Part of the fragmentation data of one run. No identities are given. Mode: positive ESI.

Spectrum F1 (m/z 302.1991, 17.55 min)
{"peak_mz": [123.1152, 125.1303, 170.1528, 173.0072, 195.1362, 196.1415, 238.1639, 255.1586, 256.1622, 261.1861, 267.1907, 267.9923, 284.0853, 285.1481],
 "relInt": [4, 6, 75, 6, 27, 60, 8, 17, 100, 23, 5, 5, 4, 5]}

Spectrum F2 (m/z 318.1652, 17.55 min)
{"peak_mz": [202.1113, 256.2610, 272.2116, 274.1311, 277.1404, 293.1055, 300.1843, 300.2018, 300.2815, 318.1646],
 "relInt": [2, 2, 2, 15, 100, 7, 7, 2, 2, 7]}

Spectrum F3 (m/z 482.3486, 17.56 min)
{"peak_mz": [111.0800, 175.1449, 193.1601, 211.1646, 211.1716, 227.1387, 228.1942, 239.1585, 242.0823, 337.2050, 381.1974, 418.2952, 446.3267, 464.2692],
 "relInt": [6, 20, 18, 6, 14, 8, 100, 11, 5, 5, 5, 5, 6, 5]}

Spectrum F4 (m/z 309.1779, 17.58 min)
{"peak_mz": [168.1714, 177.0939, 219.1309, 221.1570, 227.1922, 235.1836, 245.1851, 262.2492, 273.1700, 273.1863, 281.1885, 291.1613, 291.1928, 291.2073],
 "relInt": [21, 19, 15, 49, 16, 19, 32, 22, 22, 100, 73, 26, 51, 21]}

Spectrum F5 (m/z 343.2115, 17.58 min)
{"peak_mz": [193.1627, 195.1378, 237.1460, 240.2320, 253.1861, 255.1586, 271.2239, 325.2592],
 "relInt": [2, 63, 6, 100, 3, 67, 3, 4]}

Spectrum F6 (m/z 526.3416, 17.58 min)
{"peak_mz": [195.1379, 244.2590, 254.2473, 255.1574, 272.1830, 272.2587, 326.2422, 398.1592],
 "relInt": [18, 5, 8, 100, 17, 40, 5, 3]}

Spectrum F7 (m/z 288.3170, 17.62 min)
{"peak_mz": [88.0767, 106.0868, 227.2002, 270.2798],
 "relInt": [39, 100, 14, 56]}

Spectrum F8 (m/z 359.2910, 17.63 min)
{"peak_mz": [123.1138, 229.2137, 251.1769, 260.2230, 269.1890, 271.0913, 271.2615, 272.2515, 287.2057, 304.2888, 323.0243, 332.1696, 341.2258, 341.2693],
 "relInt": [20, 30, 20, 21, 45, 26, 100, 19, 25, 63, 64, 30, 39, 30]}

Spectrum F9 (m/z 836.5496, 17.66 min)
{"peak_mz": [337.2563, 355.2620, 356.2651, 357.2688, 373.2747, 374.2754, 375.2780, 392.2901, 426.3223, 427.3219, 428.3266, 447.2424, 801.4905, 819.5032],
 "relInt": [5, 100, 60, 28, 60, 50, 26, 5, 6, 8, 6, 24, 5, 10]}

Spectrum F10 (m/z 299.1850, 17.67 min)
{"peak_mz": [179.1052, 187.0043, 195.1372, 197.1224, 237.1494, 253.1413, 263.1591, 281.0484, 281.0603, 281.1720, 281.1947, 281.2202, 283.0479, 299.1836],
 "relInt": [3, 4, 100, 4, 10, 3, 4, 4, 4, 22, 3, 7, 34, 94]}

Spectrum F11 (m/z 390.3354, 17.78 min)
{"peak_mz": [145.1030, 233.1967, 245.1478, 268.9920, 309.2575, 319.2431, 337.2495, 354.2483, 354.2656, 355.2626, 372.2480, 372.2666, 373.2734, 390.3326],
 "relInt": [2, 2, 1, 2, 18, 1, 5, 2, 3, 18, 2, 4, 13, 100]}

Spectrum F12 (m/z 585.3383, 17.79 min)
{"peak_mz": [123.1159, 159.0667, 176.0914, 202.1057, 216.1221, 242.1399, 298.2032, 324.2190, 331.1855, 371.2182, 397.2320, 416.2180, 538.3426, 585.3378],
 "relInt": [2, 1, 2, 4, 33, 2, 2, 6, 2, 40, 2, 1, 3, 100]}

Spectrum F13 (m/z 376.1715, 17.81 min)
{"peak_mz": [91.0564, 129.0533, 145.0508, 147.0623, 253.0984, 318.2504, 323.0078, 330.2437, 331.2216, 341.1497, 358.2333, 359.1345, 359.1518, 359.1673],
 "relInt": [46, 24, 40, 71, 77, 32, 33, 22, 22, 28, 66, 20, 100, 29]}

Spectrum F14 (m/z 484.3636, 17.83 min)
{"peak_mz": [324.2108, 342.2255],
 "relInt": [7, 100]}

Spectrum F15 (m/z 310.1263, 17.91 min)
{"peak_mz": [123.1170, 141.0165, 222.1613, 235.0875, 263.1262, 263.1497, 264.0891, 264.1940, 273.8777, 274.1871, 292.1815, 292.1999, 292.2151, 310.1255],
 "relInt": [3, 26, 4, 4, 64, 4, 3, 5, 5, 5, 5, 4, 5, 100]}

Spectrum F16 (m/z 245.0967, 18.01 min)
{"peak_mz": [135.0253, 139.1086, 157.1232, 158.9721, 163.0613, 181.0977, 199.1077, 199.1574, 201.1154, 209.1222, 227.1018, 227.1827, 227.2036, 245.0951],
 "relInt": [3, 2, 3, 2, 7, 3, 2, 4, 2, 2, 3, 3, 2, 100]}

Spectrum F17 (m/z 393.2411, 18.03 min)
{"peak_mz": [115.0502, 149.0589, 181.0971, 219.1743, 237.1609, 263.1115, 281.1110, 319.1636, 319.1851, 333.2040, 337.1797, 357.2454, 357.2836, 375.2060],
 "relInt": [15, 21, 68, 40, 100, 53, 35, 39, 19, 18, 24, 24, 16, 21]}

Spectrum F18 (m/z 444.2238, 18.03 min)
{"peak_mz": [115.0459, 180.1346, 190.0816, 213.1099, 312.1779, 312.1984, 386.1525, 426.3002, 444.2250],
 "relInt": [2, 10, 3, 2, 50, 8, 3, 8, 100]}

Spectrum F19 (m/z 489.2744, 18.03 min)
{"peak_mz": [120.0561, 123.1156, 146.0708, 202.1181, 202.1351, 273.1345, 489.2753],
 "relInt": [48, 8, 5, 4, 8, 3, 100]}

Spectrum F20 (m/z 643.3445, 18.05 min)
{"peak_mz": [123.1158, 159.0668, 216.1225, 242.1425, 260.1142, 298.2002, 382.2243, 389.1850, 429.2204, 455.2547, 474.2182, 511.3005, 596.3399, 643.3451],
 "relInt": [6, 2, 45, 2, 5, 3, 7, 4, 32, 2, 2, 5, 7, 100]}

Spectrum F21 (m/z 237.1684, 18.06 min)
{"peak_mz": [59.0355, 117.0691, 121.0046, 123.1206, 125.0613, 149.0830, 179.1031, 181.1210, 191.1468, 195.1007, 217.1381, 219.0968, 219.1163, 219.1556],
 "relInt": [2, 4, 3, 3, 5, 3, 5, 8, 4, 4, 72, 2, 3, 100]}

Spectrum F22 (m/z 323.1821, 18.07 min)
{"peak_mz": [105.0328, 161.0584, 163.0737, 175.0824, 235.1527, 279.1887, 279.2222, 282.0734, 287.1959, 293.1873, 305.1574, 305.2101, 305.2405, 323.1826],
 "relInt": [2, 4, 17, 2, 3, 10, 2, 3, 2, 2, 2, 2, 5, 100]}

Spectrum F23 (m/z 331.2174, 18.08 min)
{"peak_mz": [125.0972, 171.1005, 201.1662, 233.1395, 273.1256, 273.2296, 285.1324, 285.1551, 285.2817, 313.0437, 313.1940, 313.2388, 314.1599, 331.2168],
 "relInt": [3, 31, 2, 2, 3, 2, 2, 4, 2, 2, 18, 5, 2, 100]}

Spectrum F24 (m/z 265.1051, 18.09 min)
{"peak_mz": [91.0545, 135.0608, 149.0611, 149.0777, 217.1407, 219.1562, 237.1701, 245.1732, 247.1307, 247.1894, 265.1051],
 "relInt": [4, 3, 2, 2, 100, 92, 4, 27, 10, 16, 68]}

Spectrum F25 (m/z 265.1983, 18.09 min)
{"peak_mz": [91.0543, 135.0591, 149.0586, 157.1027, 203.1249, 215.1326, 217.1403, 219.1557, 237.1701, 245.1742, 247.1335, 247.1857],
 "relInt": [2, 4, 3, 3, 4, 4, 90, 100, 4, 24, 9, 18]}

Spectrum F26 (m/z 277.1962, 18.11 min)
{"peak_mz": [75.0255, 91.0546, 117.0732, 160.9542, 217.1401, 219.1558, 231.1624, 235.1775, 236.0750, 241.1284, 249.1890, 259.1017, 259.1695, 259.1948],
 "relInt": [11, 8, 27, 9, 100, 42, 11, 9, 29, 8, 11, 10, 22, 9]}

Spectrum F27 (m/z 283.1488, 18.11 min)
{"peak_mz": [119.0478, 158.0985, 199.0516, 201.0657, 219.1494, 237.1642, 255.1611, 255.1719, 265.1124, 265.1755, 265.1985, 283.1472],
 "relInt": [4, 2, 76, 24, 2, 6, 5, 2, 4, 9, 3, 100]}

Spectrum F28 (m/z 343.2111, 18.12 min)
{"peak_mz": [173.1345, 198.1432, 213.1632, 240.2299, 253.1949, 255.2722, 271.2056, 281.0531, 283.2433, 307.2411, 315.1626, 325.1767, 325.2532, 343.2072],
 "relInt": [3, 3, 3, 6, 100, 3, 36, 3, 3, 32, 3, 3, 73, 36]}

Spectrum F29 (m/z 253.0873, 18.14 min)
{"peak_mz": [105.0338, 133.1016, 149.1323, 173.1354, 175.1448, 189.1592, 197.1190, 207.1121, 207.1750, 217.1555, 233.1353, 235.1377, 235.1692, 236.1812],
 "relInt": [60, 8, 12, 11, 9, 20, 38, 10, 11, 28, 7, 54, 100, 7]}

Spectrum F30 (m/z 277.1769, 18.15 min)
{"peak_mz": [91.0563, 117.0719, 137.1088, 163.1168, 173.0089, 217.1424, 219.1567, 221.1185, 231.1663, 236.0708, 259.0918, 259.1236, 259.1693, 259.2031],
 "relInt": [6, 19, 7, 5, 5, 100, 47, 15, 11, 13, 9, 5, 29, 7]}

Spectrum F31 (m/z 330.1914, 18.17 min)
{"peak_mz": [116.0708, 121.1074, 123.1160, 138.1274, 202.1034, 210.9360, 270.1742, 270.2778, 277.2153, 284.1890, 294.1475, 312.2188, 312.2514, 330.1915],
 "relInt": [15, 8, 13, 47, 8, 11, 100, 12, 12, 10, 7, 12, 15, 95]}

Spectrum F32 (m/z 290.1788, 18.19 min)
{"peak_mz": [86.0619, 120.0486, 123.1206, 153.1259, 170.1302, 173.0587, 176.0688, 216.1371, 230.1509, 231.1414, 244.1351, 244.2142, 272.1676, 290.1803],
 "relInt": [5, 6, 6, 47, 3, 15, 40, 3, 12, 5, 100, 4, 43, 49]}

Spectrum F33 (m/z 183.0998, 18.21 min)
{"peak_mz": [97.9686, 98.9823, 105.0337, 109.0269, 127.0163, 137.0616, 137.9643, 138.9749, 140.9624, 141.9364, 141.9587, 155.0470, 165.0903, 183.0998],
 "relInt": [4, 5, 6, 1, 8, 1, 5, 2, 1, 6, 23, 10, 22, 100]}

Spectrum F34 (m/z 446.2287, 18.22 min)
{"peak_mz": [60.0582, 147.0641, 148.0667, 207.0285, 326.0023, 341.0228, 342.0187, 428.2216, 428.2744, 428.2927, 430.0600, 430.0828, 430.1012, 446.2272],
 "relInt": [18, 6, 6, 8, 9, 23, 100, 4, 4, 5, 4, 12, 10, 4]}

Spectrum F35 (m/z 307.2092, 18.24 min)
{"peak_mz": [91.0548, 195.0754, 217.1418, 219.0477, 219.1573, 231.1502, 245.1734, 247.1816, 253.1601, 265.1938, 265.2045, 289.2102, 291.1960, 307.2122],
 "relInt": [8, 4, 99, 100, 64, 5, 20, 25, 5, 11, 30, 14, 4, 58]}

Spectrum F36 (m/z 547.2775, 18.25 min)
{"peak_mz": [120.0575, 123.1152, 146.0730, 202.1241, 202.1388, 378.1622, 378.1910, 500.2709, 529.2880, 547.2838],
 "relInt": [38, 6, 7, 1, 6, 2, 1, 11, 3, 100]}

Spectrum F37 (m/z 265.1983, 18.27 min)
{"peak_mz": [141.0004, 149.0799, 153.0532, 191.1283, 209.1196, 215.1264, 217.1417, 219.0493, 219.1196, 219.1566, 237.1710, 245.1724, 247.1139, 247.1836],
 "relInt": [5, 6, 3, 3, 3, 3, 100, 38, 3, 86, 5, 18, 3, 16]}

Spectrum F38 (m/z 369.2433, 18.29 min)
{"peak_mz": [121.0648, 147.0795, 173.0939, 173.1042, 187.1121, 209.1440, 209.1605, 229.1547, 235.1740, 281.0208, 323.1239, 333.2123, 351.1876, 351.2280],
 "relInt": [18, 90, 80, 23, 19, 20, 46, 26, 28, 21, 16, 100, 64, 96]}

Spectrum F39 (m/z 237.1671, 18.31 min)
{"peak_mz": [91.0534, 105.0345, 163.0833, 179.1089, 189.1112, 191.1402, 201.1567, 217.1401, 219.0414, 219.1548, 220.0510, 237.1644],
 "relInt": [2, 6, 4, 4, 2, 3, 4, 71, 3, 100, 3, 12]}

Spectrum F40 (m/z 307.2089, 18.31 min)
{"peak_mz": [73.0624, 91.0555, 145.1217, 149.0771, 161.0584, 217.1415, 219.0488, 219.1562, 245.1738, 247.1851, 265.2005, 271.1687, 289.1722, 307.2091],
 "relInt": [4, 4, 4, 4, 5, 100, 51, 71, 15, 23, 46, 8, 4, 65]}

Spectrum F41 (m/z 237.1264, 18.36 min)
{"peak_mz": [91.0564, 105.0333, 149.0931, 163.0768, 179.1073, 191.1476, 201.1652, 217.1403, 219.1557, 221.0849, 237.1291],
 "relInt": [3, 13, 2, 2, 9, 2, 2, 69, 100, 2, 64]}

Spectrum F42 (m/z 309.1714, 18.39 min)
{"peak_mz": [149.0567, 161.0634, 161.0957, 203.1053, 219.1447, 221.1169, 221.1540, 233.1521, 245.1903, 251.1554, 272.8779, 273.1836, 291.1952, 309.1722],
 "relInt": [13, 16, 100, 55, 8, 20, 24, 9, 9, 9, 9, 23, 25, 13]}

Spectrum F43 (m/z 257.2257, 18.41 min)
{"peak_mz": [145.1245, 147.1146, 155.0698, 161.1323, 175.1513, 179.1424, 193.1662, 197.1542, 211.1697, 221.1540, 222.1524, 239.1641, 240.1723, 257.2242],
 "relInt": [3, 3, 7, 7, 5, 4, 3, 3, 3, 5, 2, 33, 2, 100]}

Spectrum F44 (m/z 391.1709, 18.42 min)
{"peak_mz": [97.0298, 119.0853, 137.0933, 149.0196, 149.0772, 153.0900, 184.0982, 195.1105, 327.2583, 337.2590, 355.2642, 355.2904, 373.2814, 391.1705],
 "relInt": [19, 35, 45, 16, 9, 27, 100, 11, 13, 18, 93, 10, 22, 37]}

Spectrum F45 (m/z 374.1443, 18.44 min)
{"peak_mz": [73.0481, 97.0285, 137.0947, 184.0939, 268.0031, 269.0022, 269.9975, 283.0439, 318.1030, 320.2458, 356.2621, 356.2825, 356.3087, 358.0690],
 "relInt": [8, 13, 9, 15, 16, 27, 44, 9, 8, 14, 18, 12, 12, 100]}

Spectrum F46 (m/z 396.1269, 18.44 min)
{"peak_mz": [213.0374, 224.2058, 297.0955, 301.2103, 349.1260, 350.0763, 350.2318, 351.0854, 351.1067, 352.1569, 378.1790, 378.3102, 396.1267],
 "relInt": [71, 4, 2, 2, 72, 2, 2, 2, 5, 2, 2, 2, 100]}

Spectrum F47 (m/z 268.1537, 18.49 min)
{"peak_mz": [136.0641, 166.1284, 177.0466, 180.1026, 206.0871, 215.0816, 220.1529, 222.1472, 222.1906, 226.9552, 227.1023, 233.1347, 250.1361, 268.1544],
 "relInt": [16, 9, 20, 8, 9, 9, 15, 15, 57, 16, 100, 64, 29, 8]}

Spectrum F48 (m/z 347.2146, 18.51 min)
{"peak_mz": [113.0595, 189.1288, 202.1064, 233.1545, 288.0501, 289.0786, 301.1335, 301.1978, 306.0540, 311.1658, 311.2009, 329.1828, 329.2124, 329.2687],
 "relInt": [74, 71, 45, 27, 26, 44, 32, 29, 31, 24, 24, 100, 56, 29]}

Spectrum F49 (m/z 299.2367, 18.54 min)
{"peak_mz": [123.1165, 147.1177, 187.0028, 189.1255, 217.1563, 225.1159, 225.1701, 253.1926, 257.2495, 281.0503, 281.2200, 281.9958, 283.0512, 299.2337],
 "relInt": [8, 8, 16, 11, 9, 6, 6, 9, 7, 15, 68, 10, 100, 99]}

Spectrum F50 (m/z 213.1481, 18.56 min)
{"peak_mz": [57.0732, 69.0721, 83.0870, 91.0515, 109.1022, 111.0803, 125.0936, 139.0741, 143.0809, 149.1328, 151.1465, 167.1431, 195.1387, 195.1745],
 "relInt": [10, 6, 7, 4, 13, 9, 7, 20, 5, 34, 19, 30, 100, 4]}

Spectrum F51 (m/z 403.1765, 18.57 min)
{"peak_mz": [119.0471, 119.0528, 185.0797, 259.1551, 265.1032, 269.1928, 349.2841, 367.3029, 367.3215, 375.2255, 385.1597, 385.2326, 385.3097, 385.3409],
 "relInt": [32, 39, 45, 21, 22, 32, 100, 29, 31, 19, 19, 45, 93, 19]}

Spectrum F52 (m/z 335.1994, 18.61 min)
{"peak_mz": [167.0797, 176.1035, 185.0971, 207.0625, 233.1131, 233.1518, 261.1985, 281.1850, 281.2214, 289.0925, 289.1910, 299.1977, 299.2354, 317.2116],
 "relInt": [4, 9, 8, 5, 4, 4, 11, 14, 5, 7, 100, 35, 33, 100]}

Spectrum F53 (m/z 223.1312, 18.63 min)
{"peak_mz": [95.0836, 121.0287, 139.0375, 149.0232, 163.1465, 177.0546, 177.1016, 177.1645, 191.0060, 202.1073, 205.1102, 207.0315, 209.0085, 223.1295],
 "relInt": [2, 7, 16, 59, 5, 66, 3, 3, 3, 3, 4, 100, 4, 63]}

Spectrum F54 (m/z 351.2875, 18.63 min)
{"peak_mz": [142.0895, 233.1629, 305.0680, 333.1782, 333.2116, 351.2867],
 "relInt": [2, 3, 5, 5, 7, 100]}

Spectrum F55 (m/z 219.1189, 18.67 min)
{"peak_mz": [59.0342, 91.0572, 117.0715, 135.0648, 141.0011, 149.0815, 175.0905, 177.0749, 177.1017, 185.0752, 191.0889, 201.1285, 203.1444, 217.1431],
 "relInt": [4, 3, 7, 4, 4, 4, 10, 2, 2, 2, 100, 3, 16, 75]}

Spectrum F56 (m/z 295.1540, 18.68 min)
{"peak_mz": [85.0649, 136.1144, 149.0221, 193.0872, 213.1673, 221.1136, 221.1264, 231.1729, 236.1674, 249.1901, 259.2020, 277.0790, 277.1777, 277.2137],
 "relInt": [20, 7, 10, 8, 9, 7, 9, 9, 12, 34, 7, 14, 100, 35]}

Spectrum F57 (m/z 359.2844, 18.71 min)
{"peak_mz": [147.1180, 229.2149, 246.1037, 263.1884, 271.2612, 283.1859, 301.1358, 323.0182, 323.2661, 341.1310, 341.2354, 341.2717, 342.1666, 359.2833],
 "relInt": [3, 10, 3, 6, 22, 3, 5, 18, 6, 5, 3, 10, 3, 100]}

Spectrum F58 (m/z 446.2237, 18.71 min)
{"peak_mz": [60.0576, 73.0469, 119.0852, 129.0586, 133.0672, 135.0777, 147.0673, 295.1196, 325.9901, 341.0199, 342.0209, 360.0333, 429.2264, 430.0921],
 "relInt": [15, 4, 18, 6, 7, 6, 22, 8, 9, 32, 100, 5, 5, 30]}

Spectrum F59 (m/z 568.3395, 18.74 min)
{"peak_mz": [159.0681, 176.0945, 216.1216, 242.1395, 298.2017, 354.2177, 354.2337, 468.1773, 568.3421],
 "relInt": [5, 1, 53, 8, 20, 2, 1, 3, 100]}

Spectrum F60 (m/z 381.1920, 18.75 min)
{"peak_mz": [127.0393, 137.0957, 145.0492, 151.1518, 177.1280, 193.1555, 195.1372, 219.1428, 236.1681, 237.1562, 255.1535, 335.0978, 335.1818, 381.1903],
 "relInt": [6, 19, 23, 8, 20, 24, 100, 12, 6, 14, 10, 15, 7, 67]}

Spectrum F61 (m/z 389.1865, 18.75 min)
{"peak_mz": [105.0694, 106.0718, 107.0753, 121.0625, 122.0660, 149.0422, 230.1252, 269.1198, 353.2421, 353.2731, 353.3023, 371.2487, 371.2668, 371.3096],
 "relInt": [100, 34, 10, 8, 11, 11, 8, 17, 25, 9, 8, 16, 8, 8]}

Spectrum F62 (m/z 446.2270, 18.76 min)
{"peak_mz": [60.0568, 119.0861, 121.0627, 147.0638, 148.0618, 325.9793, 341.0159, 342.0199, 428.2828, 429.0861, 430.0786, 430.0898, 430.1113, 446.2206],
 "relInt": [19, 20, 4, 14, 7, 7, 23, 100, 8, 4, 10, 11, 10, 15]}

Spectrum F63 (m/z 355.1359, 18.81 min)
{"peak_mz": [145.1004, 181.0496, 189.1568, 209.1341, 223.1003, 223.1467, 241.2010, 247.1643, 266.9979, 281.0652, 319.2427, 337.2096, 337.2541, 355.1364],
 "relInt": [2, 4, 2, 3, 3, 3, 3, 2, 16, 2, 5, 2, 28, 100]}

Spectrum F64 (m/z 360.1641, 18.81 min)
{"peak_mz": [105.0678, 105.0726, 113.0600, 298.3106, 333.1202, 333.1416, 333.1756, 342.2316],
 "relInt": [11, 7, 46, 18, 19, 100, 13, 48]}

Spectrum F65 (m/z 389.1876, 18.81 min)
{"peak_mz": [91.0388, 105.0698, 106.0756, 107.0761, 121.0637, 122.0642, 122.0691, 281.0551, 353.2554, 371.2561, 371.2950, 389.1827],
 "relInt": [3, 100, 48, 7, 14, 3, 2, 21, 23, 8, 4, 10]}

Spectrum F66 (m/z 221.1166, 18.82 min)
{"peak_mz": [111.0802, 119.0917, 121.0680, 137.0940, 153.0989, 161.0953, 165.0923, 175.1509, 179.0739, 193.1635, 203.1080, 203.1194, 206.1669, 221.1159],
 "relInt": [5, 5, 5, 7, 12, 100, 14, 13, 35, 15, 7, 9, 6, 27]}

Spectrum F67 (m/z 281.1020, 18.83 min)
{"peak_mz": [119.0475, 137.0579, 179.1038, 207.0975, 225.0852, 235.0233, 235.1509, 239.1804, 263.0845, 263.1230, 263.1605, 263.2057, 265.0291, 281.1032],
 "relInt": [76, 28, 31, 30, 26, 32, 74, 25, 30, 39, 30, 34, 45, 100]}

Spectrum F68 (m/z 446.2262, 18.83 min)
{"peak_mz": [60.0580, 73.0504, 119.0902, 147.0616, 147.0671, 148.0699, 207.0260, 250.1543, 300.0664, 341.0158, 342.0087, 342.0273, 430.0855, 430.0996],
 "relInt": [67, 12, 13, 8, 14, 24, 15, 10, 10, 26, 38, 100, 25, 9]}

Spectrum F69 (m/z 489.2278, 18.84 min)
{"peak_mz": [105.0696, 111.0461, 119.0475, 249.1005, 249.1256, 323.0454, 331.0453, 345.2003, 373.2631, 413.0972, 441.0729, 441.0916, 443.1078, 443.1399],
 "relInt": [100, 11, 26, 14, 7, 13, 8, 11, 9, 12, 12, 9, 29, 12]}

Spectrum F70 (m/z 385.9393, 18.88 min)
{"peak_mz": [175.1148, 194.1517, 208.0354, 222.0853, 281.0392, 282.0482, 296.0987, 323.2550, 345.0932, 350.2854, 368.1787, 368.2342, 368.3002, 369.1944],
 "relInt": [38, 34, 26, 26, 27, 100, 25, 43, 30, 27, 62, 28, 25, 49]}

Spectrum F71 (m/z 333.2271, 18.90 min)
{"peak_mz": [127.1125, 137.0450, 159.0645, 192.1812, 201.1048, 202.1065, 220.1360, 234.1463, 259.1565, 269.1938, 275.1667, 297.2546, 315.1573, 315.1906],
 "relInt": [8, 100, 16, 9, 9, 14, 8, 15, 8, 11, 8, 10, 12, 30]}

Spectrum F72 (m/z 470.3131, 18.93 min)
{"peak_mz": [142.1251, 156.1368, 240.1111, 285.1841, 297.1290, 329.1846, 370.2240, 424.2331, 429.2460, 470.3173],
 "relInt": [7, 18, 4, 4, 8, 6, 46, 7, 7, 100]}

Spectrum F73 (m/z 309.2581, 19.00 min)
{"peak_mz": [105.0336, 165.0888, 207.1029, 219.1476, 221.1550, 231.1394, 247.1756, 249.1479, 267.1968, 273.1836, 291.1057, 291.1581, 291.1955, 309.2560],
 "relInt": [5, 4, 4, 6, 19, 6, 4, 6, 5, 12, 5, 15, 18, 100]}

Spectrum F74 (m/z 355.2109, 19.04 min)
{"peak_mz": [145.1009, 254.1959, 267.0003, 283.1082, 283.1862, 309.2358, 309.2572, 337.2528, 337.2666, 355.2101],
 "relInt": [4, 1, 11, 1, 3, 1, 11, 3, 2, 100]}

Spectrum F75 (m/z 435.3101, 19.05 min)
{"peak_mz": [60.0576, 302.1999, 375.0681, 376.2603, 377.2572, 392.2908, 435.3113],
 "relInt": [47, 2, 4, 66, 7, 2, 100]}

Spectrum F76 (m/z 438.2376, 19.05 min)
{"peak_mz": [376.2582, 377.2617, 377.2930, 378.2648, 378.2816, 420.2243, 438.2320],
 "relInt": [3, 22, 2, 3, 2, 78, 100]}

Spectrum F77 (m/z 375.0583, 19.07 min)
{"peak_mz": [270.0091, 270.9861, 271.0047, 281.1007, 291.1991, 299.2116, 318.3234, 329.2329, 357.0556, 357.2356, 357.2668, 358.0588, 359.0681, 359.0992],
 "relInt": [11, 42, 30, 69, 14, 11, 12, 9, 9, 24, 20, 9, 100, 23]}

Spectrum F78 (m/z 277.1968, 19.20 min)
{"peak_mz": [93.0373, 117.0714, 127.0922, 161.0938, 173.0117, 217.1399, 219.1551, 231.1455, 235.1667, 237.1742, 257.1324, 259.1631, 259.2104, 277.2004],
 "relInt": [4, 30, 4, 3, 4, 100, 51, 6, 7, 3, 4, 8, 4, 56]}

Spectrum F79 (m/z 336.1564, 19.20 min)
{"peak_mz": [123.1210, 124.1132, 136.0517, 162.0694, 208.0734, 218.1270, 241.1496, 242.1357, 300.2013, 318.1742, 336.1586],
 "relInt": [4, 6, 48, 4, 2, 2, 1, 13, 1, 2, 100]}

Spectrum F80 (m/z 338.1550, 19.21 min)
{"peak_mz": [123.1172, 124.1119, 124.1230, 136.0564, 138.0495, 164.0660, 242.1379, 242.1544, 338.1537],
 "relInt": [3, 3, 1, 2, 27, 1, 9, 2, 100]}

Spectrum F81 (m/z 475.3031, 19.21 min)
{"peak_mz": [81.0674, 99.0763, 123.1174, 127.0790, 191.1149, 243.1342, 331.2223, 349.2327, 376.2599, 439.8073, 475.3019],
 "relInt": [2, 4, 13, 11, 3, 6, 100, 12, 2, 8, 12]}

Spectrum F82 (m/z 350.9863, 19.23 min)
{"peak_mz": [221.0770, 272.9788, 274.9799, 274.9976, 291.1914, 305.0553, 305.0774, 305.1911, 310.0647, 310.2294, 333.1408, 333.1757, 333.2021, 350.9888],
 "relInt": [1, 7, 9, 2, 3, 1, 2, 1, 2, 2, 2, 2, 4, 100]}

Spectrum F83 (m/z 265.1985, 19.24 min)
{"peak_mz": [91.0573, 119.0873, 135.0635, 149.0752, 217.1408, 219.1566, 237.1635, 245.1722, 247.1848, 265.1954],
 "relInt": [4, 4, 2, 2, 100, 98, 3, 28, 27, 27]}

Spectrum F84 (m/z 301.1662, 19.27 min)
{"peak_mz": [163.0744, 173.1355, 175.1500, 181.1217, 195.1069, 209.1167, 227.1748, 241.1428, 255.2102, 269.1406, 283.1710, 283.2418],
 "relInt": [3, 2, 2, 6, 3, 4, 3, 7, 14, 3, 2, 100]}

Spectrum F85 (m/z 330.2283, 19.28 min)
{"peak_mz": [98.9857, 183.0657, 193.1248, 202.1084, 221.1141, 225.1091, 239.1239, 267.1958, 277.1817, 277.2216, 289.1382, 295.1912, 312.2036, 313.2390],
 "relInt": [16, 7, 7, 12, 20, 8, 28, 35, 9, 10, 8, 100, 7, 10]}

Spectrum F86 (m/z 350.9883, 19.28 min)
{"peak_mz": [185.1239, 221.1129, 259.2029, 272.9827, 274.9757, 274.9914, 277.0702, 315.0031, 332.3056, 333.1554, 333.2045, 333.2214, 333.2668, 350.9878],
 "relInt": [4, 4, 5, 7, 14, 8, 5, 3, 6, 4, 7, 5, 6, 100]}

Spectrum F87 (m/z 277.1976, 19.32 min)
{"peak_mz": [75.0279, 117.0725, 135.0593, 135.0792, 149.0195, 203.1059, 217.1409, 219.1544, 235.1651, 237.1688, 241.1919, 259.0609, 259.1721, 259.1949],
 "relInt": [6, 34, 5, 5, 5, 4, 100, 59, 7, 6, 5, 8, 6, 7]}

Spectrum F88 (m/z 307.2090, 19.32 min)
{"peak_mz": [119.0847, 149.0726, 157.0985, 187.0983, 189.1071, 217.1408, 219.1565, 237.1641, 245.1708, 247.1854, 265.1969, 291.1888, 307.2082],
 "relInt": [3, 3, 5, 2, 2, 86, 100, 2, 19, 27, 64, 3, 76]}

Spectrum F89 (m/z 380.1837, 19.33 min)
{"peak_mz": [123.1215, 124.1111, 136.0505, 162.0736, 166.1191, 218.1188, 218.1290, 286.1611, 380.1818],
 "relInt": [3, 12, 35, 5, 1, 3, 8, 7, 100]}

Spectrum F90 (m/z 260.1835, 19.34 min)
{"peak_mz": [91.0580, 117.0703, 149.0792, 187.0947, 215.1262, 217.1398, 219.1574, 260.1824],
 "relInt": [5, 2, 4, 3, 3, 100, 76, 18]}

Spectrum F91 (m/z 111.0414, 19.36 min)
{"peak_mz": [55.0559, 55.9687, 69.0717, 69.9960, 79.0000, 83.0880, 111.0440],
 "relInt": [6, 5, 78, 15, 7, 11, 100]}

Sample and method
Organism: Aspergillus sydowii
Acquired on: TripleTOF 5600
Sample: time: 4 days; method: TripleTOF 5600+ positive, Phenyl-Hexyl nanoLC; material: culture supernatant; treatment: 1 M NaCl (optimal); strain: EXF-12860
Data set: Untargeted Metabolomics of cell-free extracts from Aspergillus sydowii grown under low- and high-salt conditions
